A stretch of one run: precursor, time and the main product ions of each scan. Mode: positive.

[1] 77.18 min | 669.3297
652.209 | 1000
295.319 | 779
552.732 | 208
339.991 | 146
650.835 | 93

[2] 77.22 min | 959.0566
942.087 | 1000
941.094 | 566
646.766 | 249
647.856 | 149

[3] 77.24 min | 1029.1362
1012.183 | 1000
1011.113 | 414
993.778 | 62

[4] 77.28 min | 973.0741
956.174 | 1000
955.258 | 639
338.377 | 295
648.809 | 227
826.498 | 162
651.712 | 149
938.899 | 146
957.095 | 144
678.926 | 133
650.792 | 126

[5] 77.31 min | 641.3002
624.260 | 1000
267.264 | 421
623.155 | 123
340.062 | 111
524.707 | 104
605.660 | 51
249.275 | 48

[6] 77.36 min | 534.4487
517.325 | 1000
516.524 | 876
518.522 | 637
475.226 | 315
476.257 | 309
361.276 | 286
456.130 | 152
506.481 | 138

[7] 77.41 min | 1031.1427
1014.231 | 1000
1013.264 | 418
968.259 | 56
1022.430 | 54
890.417 | 42
239.302 | 41

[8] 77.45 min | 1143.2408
1143.256 | 1000
1125.398 | 308
1126.280 | 216
1108.204 | 143
1067.548 | 75
1090.215 | 74
922.029 | 67
875.035 | 60
579.702 | 53
1101.439 | 51

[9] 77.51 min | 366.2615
308.984 | 1000
340.207 | 336
348.383 | 291
322.327 | 182
349.347 | 144
311.188 | 99
277.316 | 76
113.021 | 75
131.128 | 71
330.128 | 70

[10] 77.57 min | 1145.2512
1127.303 | 1000
893.200 | 152
1090.187 | 151
1110.441 | 128
1109.199 | 126
1103.516 | 118
1128.157 | 100
1106.498 | 79
1104.715 | 76
1089.250 | 75

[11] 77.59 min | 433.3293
275.127 | 1000
289.090 | 961
141.094 | 874
127.166 | 817
307.287 | 321
293.248 | 265
149.047 | 219
415.289 | 147
416.296 | 145
320.971 | 115

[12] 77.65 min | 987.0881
970.179 | 1000
969.326 | 457
941.147 | 65
687.675 | 56

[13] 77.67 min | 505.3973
487.408 | 1000
488.437 | 595
489.360 | 334
193.143 | 199
459.358 | 176
281.198 | 129
137.039 | 102
424.350 | 99
464.287 | 98
449.381 | 97

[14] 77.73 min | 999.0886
999.094 | 1000
838.936 | 47
657.112 | 47
972.303 | 45
96.897 | 44
804.480 | 43
574.556 | 42
339.714 | 41
294.695 | 41
182.867 | 40

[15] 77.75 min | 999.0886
982.172 | 1000
981.286 | 433
964.178 | 372
963.201 | 57

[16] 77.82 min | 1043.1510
1026.159 | 1000
1024.988 | 539
1008.148 | 137
687.743 | 87
887.696 | 70
1007.148 | 52
945.161 | 50
716.015 | 49
239.238 | 48
791.564 | 45

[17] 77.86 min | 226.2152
208.231 | 1000
180.214 | 911
166.185 | 605
209.147 | 386
185.061 | 234
193.198 | 200
184.058 | 169
140.168 | 150
194.168 | 144
186.069 | 97

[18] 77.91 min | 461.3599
289.090 | 1000
303.095 | 953
141.093 | 824
155.188 | 591
307.130 | 421
99.071 | 390
85.121 | 389
321.262 | 365
149.086 | 91
83.090 | 79

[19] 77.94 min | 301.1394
301.140 | 1000
282.315 | 67
240.231 | 49
283.317 | 17
245.738 | 9
262.014 | 9
100.931 | 9
117.062 | 8
259.983 | 8
101.882 | 8

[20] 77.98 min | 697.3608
680.175 | 1000
323.381 | 628
580.659 | 379
340.108 | 177
678.465 | 144
311.375 | 73
638.207 | 54

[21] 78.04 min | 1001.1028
984.267 | 1000
983.234 | 612
965.938 | 108
701.610 | 75
523.572 | 54
842.871 | 52
982.174 | 44
307.353 | 44
943.123 | 43
338.369 | 43

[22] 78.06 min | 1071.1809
1054.219 | 1000
1052.940 | 224
1036.238 | 103
1012.445 | 69
1011.208 | 51
1013.272 | 46
1035.239 | 42

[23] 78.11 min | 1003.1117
986.203 | 1000
985.165 | 472
654.587 | 78
647.509 | 76
681.548 | 69
887.038 | 67
764.983 | 66
943.204 | 63
540.748 | 61
678.701 | 59

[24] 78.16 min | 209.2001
149.071 | 1000
191.088 | 729
167.106 | 468
139.178 | 80

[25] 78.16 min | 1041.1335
1041.132 | 1000
109.100 | 92
625.240 | 59
756.389 | 58
697.574 | 54
874.776 | 53
501.363 | 52
881.821 | 52
487.854 | 51
354.215 | 51

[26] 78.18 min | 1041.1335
1024.364 | 1000
1023.224 | 569
1006.346 | 233
943.207 | 118
1005.328 | 101
984.347 | 60
1013.443 | 56
796.039 | 49
1007.422 | 49
786.067 | 47

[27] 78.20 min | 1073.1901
1056.222 | 1000
1055.535 | 490
356.407 | 98
1034.259 | 94
239.291 | 80
1037.242 | 69
225.161 | 61
589.611 | 59
1029.037 | 50
902.333 | 50

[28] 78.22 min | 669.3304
652.229 | 1000
295.264 | 718
552.733 | 192
340.084 | 161
651.000 | 112
277.306 | 104

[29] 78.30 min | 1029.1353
1012.264 | 1000
1011.538 | 573
1010.348 | 108
253.283 | 45
995.051 | 40

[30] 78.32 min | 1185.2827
1168.382 | 1000
1167.436 | 658
1150.737 | 289
1150.120 | 264
1132.524 | 165
1109.121 | 152
1169.203 | 152
1054.776 | 135
929.087 | 108
1109.805 | 102

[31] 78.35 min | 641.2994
624.202 | 1000
267.283 | 672
340.024 | 182
622.884 | 125
524.695 | 80

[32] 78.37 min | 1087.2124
1070.266 | 1000
1069.227 | 695
1064.653 | 221
958.385 | 215
1034.462 | 212
356.361 | 203
837.338 | 196
1052.170 | 184
1028.331 | 152
1031.174 | 141

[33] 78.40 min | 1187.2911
1187.276 | 1000
1169.445 | 605
1170.380 | 180
1134.570 | 125
1132.360 | 73
1151.505 | 59
1167.615 | 52
860.167 | 48
1152.521 | 46
936.267 | 44

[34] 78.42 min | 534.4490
474.870 | 1000
415.857 | 348
288.908 | 283
475.870 | 247
347.922 | 245
300.909 | 198
492.877 | 178
372.842 | 95
304.904 | 92
317.911 | 86

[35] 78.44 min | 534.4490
476.049 | 1000
473.990 | 733
516.490 | 632
475.069 | 582
518.532 | 423
415.932 | 266
493.251 | 229
498.960 | 196
517.553 | 195
526.202 | 151

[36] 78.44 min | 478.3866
419.851 | 1000
360.838 | 285
304.903 | 223
322.913 | 221
418.856 | 82
102.127 | 60
167.993 | 53
263.899 | 50
302.909 | 42

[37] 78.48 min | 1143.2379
1126.229 | 1000

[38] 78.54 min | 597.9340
579.727 | 1000
581.526 | 556
538.323 | 440
530.315 | 402
540.490 | 398
537.516 | 315
580.892 | 299
381.125 | 209
550.173 | 203
541.412 | 195

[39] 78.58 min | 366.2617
309.036 | 1000
349.382 | 413
340.147 | 264
348.361 | 191
306.345 | 156
196.973 | 70
243.118 | 65
182.224 | 56
189.061 | 47
185.182 | 45

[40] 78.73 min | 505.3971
496.883 | 1000
497.488 | 612
447.328 | 533
488.573 | 516
446.265 | 234
283.028 | 201
474.067 | 194
431.476 | 186
193.168 | 161
424.757 | 160

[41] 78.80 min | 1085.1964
1069.290 | 1000
1068.356 | 271
1051.243 | 108
1011.291 | 95
1050.439 | 60
824.654 | 48
1053.722 | 45
1047.222 | 43
1016.448 | 41

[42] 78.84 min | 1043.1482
1026.197 | 1000
1025.078 | 539
1008.124 | 177
790.743 | 96
687.778 | 89
715.774 | 71
824.106 | 69
846.290 | 68
1027.022 | 54
997.263 | 50

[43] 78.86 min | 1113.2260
1096.297 | 1000
1095.287 | 345
1078.479 | 176
1077.782 | 155
1084.178 | 87
902.162 | 82
940.201 | 79
902.865 | 62
936.299 | 61
1055.716 | 58

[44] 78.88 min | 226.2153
226.212 | 1000
208.246 | 488
152.164 | 115
164.215 | 105
167.190 | 90
155.107 | 88
194.240 | 77
138.155 | 74
185.036 | 72
186.087 | 37

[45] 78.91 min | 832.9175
184.073 | 1000
300.325 | 328
338.376 | 181
832.918 | 74
124.999 | 50

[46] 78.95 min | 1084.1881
1068.270 | 1000
1067.086 | 162
1065.760 | 57
972.366 | 54
1050.301 | 53
997.248 | 48
580.142 | 45
1043.597 | 43
223.227 | 41
889.201 | 40

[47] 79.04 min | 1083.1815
1066.311 | 1000
1065.156 | 448
985.209 | 94
1048.249 | 84
831.636 | 62
1027.283 | 57
1049.287 | 54
1026.227 | 53
772.921 | 48
297.311 | 47

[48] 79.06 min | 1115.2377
1098.295 | 1000
1097.295 | 365
1080.287 | 91
1051.358 | 68
1095.861 | 49
949.572 | 47
409.372 | 46
621.024 | 45
562.916 | 41

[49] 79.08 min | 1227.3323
1210.461 | 1000
1209.348 | 873
1192.371 | 720
1174.375 | 247
849.858 | 175
1166.788 | 154
940.263 | 152
905.960 | 139
1094.624 | 127
887.084 | 123

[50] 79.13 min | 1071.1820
1054.233 | 1000
1053.478 | 498
1052.299 | 74

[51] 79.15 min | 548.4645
490.356 | 1000
530.524 | 970
531.509 | 874
541.057 | 357
179.154 | 213
348.674 | 210
315.198 | 163
409.334 | 149
312.336 | 142
342.309 | 109

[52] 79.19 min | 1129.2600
1112.210 | 1000
1111.278 | 703
1100.928 | 195
1109.778 | 171
1070.978 | 142
1004.046 | 140
1092.219 | 114
975.035 | 94
638.894 | 92
940.119 | 87

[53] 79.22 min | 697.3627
680.263 | 1000
323.338 | 796
340.075 | 353
580.816 | 291
678.915 | 175
639.503 | 54
637.300 | 45
640.544 | 43
610.492 | 42

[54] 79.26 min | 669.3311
652.237 | 1000
295.336 | 522
552.698 | 276
340.094 | 241

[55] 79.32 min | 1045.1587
1028.174 | 1000
1027.234 | 418
985.618 | 173
394.357 | 103
1010.230 | 89
857.705 | 74
806.697 | 72
746.023 | 72
607.709 | 68
411.262 | 64

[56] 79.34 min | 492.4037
434.370 | 1000
447.381 | 740
475.378 | 721
474.461 | 639
433.254 | 268
371.270 | 245
446.658 | 243
436.336 | 196
240.127 | 169
465.360 | 169

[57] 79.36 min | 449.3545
291.213 | 1000
141.107 | 977
290.128 | 894
142.150 | 771
289.012 | 411
85.100 | 375
309.277 | 371
308.249 | 294
431.472 | 234
143.160 | 171

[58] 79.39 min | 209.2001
149.032 | 1000
191.012 | 840
167.005 | 514
139.139 | 77

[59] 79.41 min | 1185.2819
1168.324 | 1000
1167.717 | 108

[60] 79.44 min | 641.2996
624.205 | 1000
267.243 | 425
340.100 | 139
524.737 | 92
622.780 | 75

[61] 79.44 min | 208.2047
208.205 | 1000
100.111 | 6

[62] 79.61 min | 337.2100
319.316 | 1000
301.271 | 508
295.268 | 480
328.997 | 391
277.172 | 343
179.196 | 322
281.217 | 295
111.128 | 225
137.159 | 198
135.109 | 144

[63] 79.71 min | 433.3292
275.118 | 1000
289.105 | 889
127.124 | 710
85.076 | 479
149.025 | 297
293.194 | 277
307.239 | 240
415.387 | 138
320.985 | 123
274.231 | 111

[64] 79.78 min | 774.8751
774.876 | 1000
775.228 | 7
774.576 | 6
775.161 | 6
775.096 | 6
775.292 | 6
774.511 | 6
774.635 | 6
775.358 | 6
774.446 | 5

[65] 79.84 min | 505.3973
280.971 | 1000
488.525 | 922
400.465 | 490
373.363 | 345
392.267 | 317
267.126 | 311
151.127 | 274
283.223 | 260
446.358 | 258
349.119 | 238

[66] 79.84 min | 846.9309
356.388 | 1000
846.934 | 465
184.073 | 250
590.659 | 135
338.377 | 95
828.927 | 93
534.598 | 84

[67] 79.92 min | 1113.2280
1097.423 | 1000
1096.546 | 305
1095.507 | 102
1056.371 | 48

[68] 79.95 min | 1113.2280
1096.267 | 1000
1095.545 | 303
1094.543 | 112
239.172 | 45
211.116 | 44
267.089 | 42

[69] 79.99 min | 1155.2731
1138.505 | 1000
1137.492 | 659
1126.904 | 290
1136.472 | 273
405.768 | 220
1125.359 | 219
986.673 | 215
378.332 | 147
793.020 | 145
464.367 | 132

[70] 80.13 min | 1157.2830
1139.889 | 1000
1121.345 | 190
1125.302 | 186
1097.164 | 182
1084.015 | 171
1051.515 | 163
366.821 | 156
1140.675 | 141
681.794 | 130
808.167 | 122

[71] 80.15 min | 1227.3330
1211.524 | 1000
1210.601 | 68

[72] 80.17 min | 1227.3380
1210.433 | 1000

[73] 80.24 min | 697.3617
680.101 | 1000
323.324 | 875
580.773 | 220
340.095 | 215
311.234 | 89
552.796 | 62
637.563 | 51
566.861 | 42

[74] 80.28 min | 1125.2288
1108.350 | 1000
1107.184 | 424
1090.225 | 204
1095.545 | 75
786.128 | 67
942.193 | 63
1109.293 | 48
519.685 | 44
897.088 | 43
1064.126 | 41

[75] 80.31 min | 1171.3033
1141.569 | 1000
1109.865 | 873
1086.772 | 803
887.687 | 658
1154.158 | 569
832.709 | 542
544.793 | 530
597.382 | 490
1097.221 | 480
1146.464 | 448

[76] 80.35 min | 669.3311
652.313 | 1000
295.268 | 852
552.689 | 255
339.989 | 205
651.159 | 161
277.320 | 91

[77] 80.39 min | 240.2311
180.225 | 1000
182.124 | 879
222.274 | 876
181.183 | 763
207.244 | 479
72.107 | 403
154.192 | 248
164.205 | 187
196.022 | 70
178.955 | 61

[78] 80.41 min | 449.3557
291.181 | 1000
141.117 | 877
290.173 | 646
289.206 | 450
85.090 | 336
308.276 | 310
309.335 | 224
100.117 | 134
430.940 | 68
307.305 | 67

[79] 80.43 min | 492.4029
447.334 | 1000
475.365 | 676
474.436 | 629
270.327 | 321
476.361 | 321
434.401 | 305
432.434 | 285
433.418 | 238
379.177 | 201
224.231 | 180

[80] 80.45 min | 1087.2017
1070.374 | 1000
1069.380 | 461
895.102 | 156
835.876 | 142
802.811 | 126
1027.714 | 115
553.855 | 88
896.819 | 79
661.889 | 76
718.739 | 72

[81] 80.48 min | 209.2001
149.018 | 1000
191.185 | 718
167.045 | 564
182.218 | 118

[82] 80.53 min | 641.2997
624.334 | 1000
267.184 | 446
623.525 | 334
339.951 | 179
524.738 | 104
249.311 | 54

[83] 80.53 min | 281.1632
151.027 | 1000
150.026 | 984
149.023 | 573
263.237 | 156
190.902 | 154
271.286 | 149

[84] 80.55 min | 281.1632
207.065 | 1000
206.086 | 333
205.097 | 174
151.067 | 151
149.039 | 129
263.239 | 125
264.201 | 122
150.144 | 121
245.258 | 57

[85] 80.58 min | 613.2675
596.157 | 1000
239.197 | 201
594.923 | 134
340.001 | 76
357.136 | 60
355.272 | 57
358.262 | 47

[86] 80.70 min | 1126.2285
1110.282 | 1000
1109.329 | 510
1092.487 | 255
977.104 | 151
1095.359 | 63
1066.006 | 63
308.740 | 61
423.443 | 56
679.009 | 55
1112.685 | 53

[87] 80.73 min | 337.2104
319.317 | 1000
123.135 | 466
137.122 | 396
320.337 | 310
301.219 | 300
290.232 | 284
273.302 | 259
211.193 | 247
147.004 | 172
278.113 | 162

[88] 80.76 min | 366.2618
309.040 | 1000
349.335 | 648
348.345 | 435
340.241 | 331
322.394 | 304
307.048 | 226
191.235 | 190
306.285 | 169
251.252 | 132
284.897 | 126

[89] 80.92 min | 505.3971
487.557 | 1000
497.133 | 732
488.296 | 438
445.519 | 336
447.345 | 274
255.199 | 175
421.103 | 174
175.178 | 127
489.475 | 120
431.410 | 118

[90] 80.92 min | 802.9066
802.907 | 1000
803.203 | 8
803.269 | 8
803.339 | 7
803.136 | 6
802.615 | 5

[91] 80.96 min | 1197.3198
1197.333 | 1000
1180.276 | 831
1179.027 | 583
951.212 | 274
797.119 | 192
1065.400 | 133
389.442 | 127
1138.947 | 102
504.828 | 92
1139.715 | 91

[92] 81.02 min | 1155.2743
1138.393 | 1000
1137.388 | 417
1097.443 | 327
1095.456 | 257
1025.285 | 237
823.506 | 228
921.808 | 181
1026.204 | 152
1081.898 | 141
1070.579 | 141

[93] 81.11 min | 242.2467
184.129 | 1000
181.982 | 704
196.238 | 404
183.025 | 337
224.227 | 253
101.111 | 252
200.180 | 139
225.250 | 95
156.031 | 93
160.210 | 87

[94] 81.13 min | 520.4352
502.594 | 1000
503.470 | 326
280.305 | 114
462.356 | 88

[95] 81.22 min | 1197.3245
1181.496 | 1000
1125.591 | 752
1118.039 | 672
870.143 | 552
1137.104 | 476
652.723 | 429
1139.052 | 255
1135.469 | 234
753.372 | 227
519.152 | 183

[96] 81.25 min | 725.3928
608.786 | 1000
708.472 | 474
707.752 | 203
707.039 | 171
666.639 | 132
365.384 | 120
340.093 | 117
364.348 | 92
580.907 | 84
690.169 | 76

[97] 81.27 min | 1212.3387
1196.298 | 1000
1196.987 | 672
763.188 | 362
630.639 | 295
731.868 | 281
993.832 | 265
1019.927 | 233
1177.728 | 225
1187.255 | 218
1182.900 | 206

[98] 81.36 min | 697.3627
680.334 | 1000
323.374 | 791
580.811 | 392
340.023 | 218
679.064 | 119
552.756 | 93
311.351 | 77

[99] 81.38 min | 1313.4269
1296.670 | 1000
1295.593 | 914
1311.650 | 207
1277.568 | 144
736.756 | 109
1211.782 | 108
1120.217 | 86
777.605 | 83
843.167 | 67
1152.717 | 63

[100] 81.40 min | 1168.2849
1151.468 | 1000
1133.310 | 214
1150.250 | 132
1050.499 | 100
591.168 | 90
1056.302 | 64
913.103 | 63
551.360 | 60
558.395 | 59
1080.831 | 50

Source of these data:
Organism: Homo sapiens
Acquired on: LTQ Orbitrap Velos
Preparation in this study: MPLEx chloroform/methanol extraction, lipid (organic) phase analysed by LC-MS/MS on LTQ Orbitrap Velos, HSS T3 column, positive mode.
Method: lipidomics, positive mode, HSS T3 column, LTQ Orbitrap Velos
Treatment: icMERS-CoV infection
Time: 24 h
Extract: MPLEx chloroform phase (lipids)
Material: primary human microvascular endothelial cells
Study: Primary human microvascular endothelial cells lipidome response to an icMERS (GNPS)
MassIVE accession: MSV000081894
